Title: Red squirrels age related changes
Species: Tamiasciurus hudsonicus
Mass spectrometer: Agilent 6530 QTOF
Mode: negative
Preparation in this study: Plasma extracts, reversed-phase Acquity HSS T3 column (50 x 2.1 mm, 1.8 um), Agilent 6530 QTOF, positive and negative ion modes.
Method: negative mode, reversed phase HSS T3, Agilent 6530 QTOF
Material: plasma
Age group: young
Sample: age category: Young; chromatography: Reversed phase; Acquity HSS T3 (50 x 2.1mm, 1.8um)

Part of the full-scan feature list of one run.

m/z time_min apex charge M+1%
785.248 9.08 1.6e3 - -
775.250 9.08 1.4e3 1 64
443.154 9.09 1.2e3 1 32
473.095 9.09 2.0e3 1 30
345.122 9.21 1.7e3 - -
242.944 9.22 1.4e3 - -
429.176 9.26 3.8e3 1 27
361.095 9.27 1.4e3 - -
363.179 9.28 1.2e3 - -
179.046 9.29 1.2e3 - -
221.946 9.29 1.1e3 - -
207.931 9.36 1.4e3 - -
179.055 9.45 1.5e3 - -
349.108 9.49 1.9e3 - -
313.129 9.49 1.4e3 - -
197.024 9.50 1.3e3 - -
347.150 9.65 1.8e3 - -
175.097 9.71 3.7e3 1 14
335.112 9.74 1.5e3 - -
189.112 9.76 1.9e3 - -
230.082 9.77 1.5e3 - -
245.146 9.82 1.1e3 - -
317.116 9.84 1.5e3 - -
217.108 9.85 3.5e3 - -
209.834 9.92 1.2e3 - -
242.944 9.99 1.6e3 - -
140.986 10.06 3.5e3 - -
207.050 10.09 1.4e3 - -
429.183 10.10 1.1e3 - -
311.113 10.10 3.0e3 1 18
317.116 10.17 3.0e3 1 13
299.151 10.17 1.3e3 - -
327.144 10.18 3.1e3 1 25
189.113 10.19 1.6e3 - -
242.946 10.20 1.2e3 - -
259.816 10.21 1.4e3 - -
187.097 10.25 1.1e3 - -
211.025 10.25 2.1e3 - -
145.087 10.32 6.9e3 1 9
219.847 10.33 1.4e3 - -
283.154 10.35 2.0e3 1 16
178.977 10.41 2.5e3 - -
207.932 10.42 1.3e3 - -
164.927 10.45 1.9e3 - -
179.055 10.45 1.2e3 - -
242.944 10.46 1.4e3 - -
295.119 10.51 4.6e3 1 20
242.946 10.53 1.2e3 - -
221.843 10.56 1.1e3 - -
203.128 10.65 3.8e3 1 11
381.060 10.65 2.3e3 1 25
264.012 10.65 1.7e3 - -
339.877 10.65 1.5e3 - -
341.873 10.65 1.4e3 - -
247.023 10.66 5.7e3 1 13
236.993 10.66 3.6e3 1 15
135.044 10.66 2.5e3 - -
265.851 10.69 1.2e3 - -
473.146 10.71 1.4e3 - -
215.869 10.72 1.1e3 - -
215.867 10.76 1.4e3 - -
295.116 10.76 1.1e3 - -
207.930 10.79 1.3e3 - -
259.816 10.79 1.3e3 - -
219.846 10.79 1.1e3 - -
487.307 10.81 1.6e3 1 26
209.833 10.82 1.4e3 - -
179.046 10.82 1.1e3 - -
255.822 10.85 3.3e3 - -
313.130 10.85 4.2e3 1 18
343.085 10.85 1.4e3 - -
363.181 10.90 1.2e3 - -
164.836 10.93 1.3e3 - -
277.067 10.94 2.1e3 - -
349.936 10.94 1.6e3 - -
271.051 10.94 1.6e3 - -
311.963 10.95 2.9e3 - -
397.185 10.95 2.4e3 1 31
245.058 10.95 2.2e3 - -
223.074 10.95 2.1e3 - -
313.960 10.95 2.1e3 - -
125.097 10.95 1.9e3 - -
267.039 10.95 1.7e3 - -
225.069 10.95 1.3e3 - -
160.842 10.95 4.9e3 - -
245.055 10.95 2.3e3 - -
343.086 10.95 1.8e3 1 23
347.938 10.95 1.7e3 - -
276.994 10.95 1.1e3 - -
162.839 10.96 4.7e3 - -
149.060 11.02 1.2e3 - -
309.902 11.02 1.1e3 - -
511.254 11.06 2.0e3 1 31
207.049 11.06 1.4e3 - -
231.124 11.12 1.8e3 - -
248.960 11.13 1.1e3 - -
485.167 11.14 1.7e3 1 26
259.816 11.21 1.2e3 - -
203.128 11.23 4.4e3 - -
359.171 11.23 1.5e3 - -
207.929 11.24 1.4e3 - -
171.102 11.25 3.6e3 1 12
257.819 11.25 3.5e3 - -
207.069 11.25 1.3e3 - -
134.866 11.28 1.9e3 - -
207.836 11.32 4.1e3 - -
221.842 11.32 1.1e3 - -
413.174 11.34 4.5e3 1 21
423.203 11.34 4.1e3 1 24
215.868 11.34 1.2e3 - -
179.054 11.34 1.1e3 - -
361.150 11.35 1.8e3 - -
248.961 11.35 1.3e3 - -
359.171 11.36 1.2e3 - -
259.816 11.43 1.2e3 - -
207.931 11.45 1.3e3 - -
265.851 11.45 1.2e3 - -
277.108 11.48 1.4e3 - -
415.189 11.49 1.1e3 - -
206.971 11.50 1.1e3 - -
309.102 11.50 2.1e3 - -
219.847 11.51 1.4e3 1 25
146.943 11.53 1.3e3 - -
485.168 11.54 1.3e3 - -
235.925 11.54 1.2e3 - -
173.118 11.56 2.8e3 - -
243.124 11.58 4.2e3 1 10
219.849 11.58 1.2e3 - -
445.190 11.61 5.6e3 1 31
199.098 11.61 2.3e3 - -
198.113 11.62 4.0e3 - -
209.834 11.65 1.3e3 - -
407.207 11.66 1.3e3 - -
427.179 11.67 1.4e3 - -
243.123 11.72 2.3e3 - -
203.128 11.73 1.9e3 - -
359.172 11.74 1.3e3 - -
509.239 11.75 1.6e3 1 31
207.051 11.76 1.2e3 - -
259.062 11.80 4.6e3 1 18
443.187 11.83 1.2e3 1 32
221.946 11.84 1.7e3 - -
427.163 11.86 2.5e3 1 24
283.154 11.88 1.9e3 - -
401.146 11.88 1.6e3 - -
265.852 11.91 1.2e3 - -
227.090 11.93 1.4e3 - -
132.868 11.94 1.9e3 - -
229.108 11.94 1.1e3 - -
427.175 11.96 1.3e3 - -
427.180 11.97 1.6e3 - -
259.061 11.98 2.1e3 - -
245.139 12.00 1.4e3 - -
443.191 12.01 3.7e3 1 28
273.170 12.01 1.7e3 - -
359.128 12.02 5.4e3 1 24
325.129 12.06 3.3e3 1 17
361.111 12.06 1.9e3 - -
373.150 12.06 2.4e3 1 20
347.151 12.10 4.4e3 1 26
221.945 12.12 1.5e3 - -
209.834 12.18 1.2e3 - -
427.162 12.22 4.1e3 1 25
207.931 12.22 1.5e3 - -
441.176 12.24 2.2e3 1 28
221.946 12.25 1.5e3 - -
158.090 12.25 1.3e3 - -
179.055 12.26 1.2e3 - -
527.250 12.28 1.5e3 1 37
199.097 12.32 4.5e3 1 12
215.869 12.34 1.3e3 - -
221.844 12.34 1.1e3 - -
248.961 12.35 1.2e3 - -
130.950 12.36 1.4e3 - -
146.942 12.36 1.1e3 - -
265.851 12.40 1.4e3 - -
219.847 12.41 1.5e3 - -
341.124 12.41 1.2e3 - -
171.102 12.45 1.5e3 - -
207.053 12.46 1.3e3 - -
445.190 12.47 2.3e3 - -
251.127 12.51 1.2e3 - -
190.928 12.52 2.1e3 - -
217.865 12.56 1.2e3 - -
355.140 12.59 2.4e3 - -
427.161 12.61 2.8e3 - -
242.945 12.61 1.8e3 - -
545.261 12.61 1.7e3 1 30
171.102 12.63 1.7e3 - -
345.153 12.64 2.0e3 - -
207.051 12.67 1.1e3 - -
541.265 12.69 4.3e3 1 39
201.112 12.69 1.1e3 - -
511.254 12.71 1.7e3 1 27
207.052 12.75 1.2e3 - -
219.847 12.76 1.4e3 - -
507.223 12.78 2.2e3 1 31
359.171 12.78 1.5e3 - -
146.940 12.80 1.1e3 - -
207.931 12.85 1.5e3 - -
267.849 12.86 1.1e3 - -
269.839 12.94 1.2e3 - -
157.086 12.95 1.6e3 - -
146.937 12.96 1.3e3 - -
283.154 12.97 2.0e3 - -
221.843 12.97 1.1e3 - -
385.170 12.99 5.1e3 1 24
173.118 13.00 3.0e3 1 14
179.062 13.01 1.2e3 - -
259.816 13.06 1.2e3 - -
423.202 13.08 3.9e3 1 24
413.173 13.08 3.1e3 1 30
441.160 13.11 3.0e3 1 23
146.937 13.13 1.2e3 - -
219.846 13.15 1.3e3 - -
331.152 13.16 2.8e3 1 23
385.185 13.17 4.5e3 1 22
445.207 13.17 2.9e3 1 25
530.279 13.18 3.4e3 1 29
209.093 13.18 1.3e3 - -
221.843 13.19 1.3e3 - -
982.991 13.19 1.2e3 - -
543.245 13.21 2.9e3 1 34
219.848 13.21 1.4e3 - -
207.051 13.25 1.2e3 - -
200.128 13.26 1.7e3 - -
217.866 13.27 1.2e3 - -
227.090 13.28 3.3e3 - -
217.060 13.28 1.5e3 - -
956.975 13.30 1.1e3 - -
235.922 13.32 1.1e3 - -
213.113 13.33 3.8e3 1 13
242.945 13.33 1.7e3 - -
381.225 13.36 1.1e3 - -
267.847 13.39 1.1e3 - -
427.162 13.42 2.8e3 1 28
219.846 13.43 1.5e3 - -
235.925 13.45 1.2e3 - -
259.816 13.45 1.1e3 - -
441.177 13.46 4.3e3 1 25
265.852 13.46 1.5e3 - -
188.951 13.47 1.5e3 - -
203.129 13.50 1.6e3 - -
146.945 13.50 1.1e3 - -
207.931 13.51 1.5e3 - -
207.052 13.51 1.1e3 - -
223.098 13.51 1.9e3 1 16
269.840 13.52 1.2e3 - -
217.865 13.52 1.2e3 - -
530.279 13.58 6.8e3 1 31
229.143 13.58 1.1e3 - -
313.119 13.59 1.7e3 - -
209.834 13.59 1.5e3 - -
422.182 13.60 2.2e3 - -
409.133 13.60 2.1e3 1 29
413.181 13.62 2.3e3 1 23
248.961 13.62 1.2e3 - -
513.270 13.64 1.4e3 - -
173.118 13.66 2.3e3 - -
110.977 13.66 1.3e3 - -
265.850 13.66 1.2e3 - -
219.850 13.67 1.2e3 - -
199.134 13.69 3.7e3 - -
169.086 13.69 1.2e3 - -
217.047 13.71 1.9e3 - -
309.902 13.71 1.7e3 - -
149.060 13.71 1.6e3 - -
279.019 13.72 1.2e3 - -
311.899 13.73 1.7e3 - -
207.044 13.74 1.1e3 - -
185.118 13.75 4.5e3 1 14
130.949 13.76 1.8e3 - -
387.203 13.80 2.3e3 1 26
265.852 13.80 1.4e3 - -
146.937 13.81 1.1e3 - -
219.846 13.83 1.6e3 - -
255.823 13.86 2.4e3 - -
269.174 13.86 1.4e3 - -
409.223 13.86 1.1e3 - -
375.182 13.87 3.0e3 - -
215.869 13.87 1.5e3 - -
217.866 13.87 1.2e3 - -
493.244 13.88 1.1e3 - -
377.198 13.90 1.4e3 - -
385.186 13.91 1.6e3 - -
146.941 13.94 1.1e3 - -
207.931 13.95 1.5e3 - -
207.050 13.96 1.2e3 - -
269.840 14.00 1.4e3 - -
513.270 14.02 3.1e3 1 31
381.227 14.02 1.6e3 1 21
219.850 14.02 1.2e3 - -
331.191 14.03 2.6e3 1 26
493.154 14.03 2.0e3 - -
486.066 14.03 1.2e3 - -
408.389 14.03 1.1e3 - -
475.195 14.04 2.0e3 - -
199.133 14.05 1.3e3 - -
424.198 14.06 4.8e3 1 25
225.112 14.06 3.3e3 1 14
379.212 14.06 1.5e3 1 21
146.937 14.08 1.1e3 - -
229.145 14.08 1.1e3 - -
689.302 14.09 1.4e3 - -
242.945 14.10 1.9e3 - -
493.244 14.12 3.2e3 1 33
687.288 14.12 2.5e3 1 40
212.129 14.15 1.9e3 1 21
225.072 14.15 1.3e3 - -
359.172 14.18 1.4e3 - -
209.084 14.19 1.2e3 - -
349.205 14.20 1.2e3 - -
134.867 14.21 1.8e3 - -
207.138 14.23 4.2e3 1 12
251.128 14.23 2.0e3 - -
359.172 14.29 3.8e3 1 19
213.113 14.33 2.1e3 - -
207.052 14.33 1.1e3 - -
668.336 14.34 1.6e3 - -
235.925 14.34 1.2e3 - -
146.938 14.35 1.1e3 - -
411.185 14.36 5.2e3 1 23
343.140 14.36 3.9e3 1 27
246.152 14.36 1.4e3 - -
689.300 14.37 3.4e3 1 47
667.333 14.37 3.8e3 - -
253.108 14.37 1.7e3 - -
689.304 14.38 3.5e3 1 46
145.930 14.38 1.1e3 - -
427.197 14.42 6.8e3 1 27
173.118 14.47 3.4e3 1 12
582.272 14.50 3.1e3 1 36
134.865 14.50 1.5e3 - -
219.847 14.53 1.8e3 - -
267.848 14.53 1.1e3 - -
134.868 14.56 1.5e3 - -
639.339 14.58 1.3e3 1 41
377.197 14.59 4.2e3 1 27
347.186 14.59 2.1e3 - -
299.057 14.63 2.1e3 1 23
429.212 14.66 3.4e3 1 26
539.250 14.67 1.1e3 - -
735.318 14.67 1.3e3 1 42
146.937 14.67 1.1e3 - -
265.851 14.68 1.7e3 - -
207.933 14.68 1.4e3 - -
239.129 14.70 3.9e3 1 18
265.145 14.75 1.1e3 - -
530.279 14.77 1.6e3 1 34
221.082 14.81 6.5e3 1 17
511.254 14.82 1.5e3 - -
283.154 14.83 4.1e3 1 18
134.869 14.83 1.5e3 - -
653.355 14.88 5.5e3 1 31
134.865 14.92 1.7e3 - -
281.140 14.92 1.6e3 - -
514.285 14.93 5.2e3 1 34
207.051 14.94 1.1e3 - -
267.851 14.94 1.1e3 - -
233.092 14.96 1.8e3 - -
146.939 14.96 1.4e3 - -
171.102 14.97 2.6e3 1 14
413.164 14.99 4.2e3 - -
387.203 15.01 1.8e3 1 29
233.095 15.01 1.7e3 - -
511.253 15.03 1.4e3 - -
415.197 15.04 5.2e3 1 22
429.194 15.04 1.5e3 1 29
265.144 15.04 1.2e3 - -
414.168 15.05 1.2e3 - -
183.102 15.06 2.6e3 - -
423.149 15.09 1.8e3 1 26
653.353 15.09 1.7e3 1 37
164.836 15.09 1.2e3 - -
242.945 15.10 1.8e3 - -
237.110 15.11 1.4e3 - -
146.942 15.12 1.4e3 - -
513.271 15.14 4.8e3 1 32
361.201 15.14 1.2e3 - -
248.960 15.16 1.6e3 - -
329.067 15.17 1.2e3 - -
427.184 15.18 3.1e3 1 30
256.953 15.19 1.3e3 - -
259.816 15.20 1.3e3 - -
345.170 15.21 6.6e3 1 31
251.096 15.21 6.2e3 - -
359.187 15.21 3.1e3 1 22
530.279 15.21 2.0e3 1 38
219.847 15.21 1.8e3 - -
287.106 15.21 1.7e3 - -
265.850 15.21 1.6e3 - -
365.126 15.21 1.2e3 - -
129.091 15.21 1.1e3 - -
297.131 15.22 4.9e3 1 19
287.103 15.22 1.5e3 - -
221.843 15.22 1.3e3 - -
252.099 15.23 1.3e3 - -
509.240 15.27 1.4e3 1 43
221.118 15.27 5.9e3 1 15
289.109 15.27 2.0e3 - -
